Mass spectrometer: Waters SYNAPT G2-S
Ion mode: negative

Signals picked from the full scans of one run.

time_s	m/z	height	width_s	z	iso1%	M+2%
665	200.020	1.9e2	76	-	-	-
665	217.115	1.8e2	148	-	-	-
665	383.136	1.8e2	99	-	-	-
665	261.113	1.3e2	26	-	-	-
670	473.263	3.0e2	29	-	-	-
670	171.991	2.8e2	640	-	-	-
670	223.011	1.8e2	104	-	-	-
670	196.990	1.7e2	20	-	-	-
670	209.053	1.6e2	29	-	-	-
670	405.250	1.5e2	20	-	-	-
670	1018.571	1.4e2	49	-	-	-
670	176.968	1.4e2	69	-	-	-
670	445.128	1.2e2	23	-	-	-
673	323.183	2.4e2	241	-	-	-
673	963.567	1.9e2	139	-	-	-
673	742.444	1.7e2	29	-	-	-
673	432.178	1.7e2	32	-	-	-
673	323.215	1.7e2	23	-	-	-
673	323.116	1.4e2	18	-	-	-
676	322.208	2.6e2	156	-	-	-
676	229.956	2.3e2	119	-	-	-
676	115.000	2.2e2	113	-	-	-
676	1031.484	2.0e2	203	-	-	-
676	223.137	1.9e2	87	-	-	-
676	441.183	1.8e2	26	-	-	-
676	308.151	1.7e2	26	-	-	-
676	294.134	1.6e2	49	-	-	-
676	409.174	1.5e2	61	-	-	-
676	239.066	1.4e2	29	-	-	-
679	249.152	2.9e2	174	-	-	-
679	293.138	2.1e2	210	-	-	-
679	378.144	2.0e2	66	-	-	-
679	351.179	1.9e2	37	-	-	-
679	353.147	1.7e2	29	-	-	-
679	210.082	1.7e2	41	-	-	-
679	287.222	1.7e2	52	-	-	-
679	377.074	1.4e2	18	-	-	-
679	253.111	1.2e2	18	-	-	-
682	113.937	2.6e2	181	-	-	-
682	487.279	2.5e2	187	-	-	-
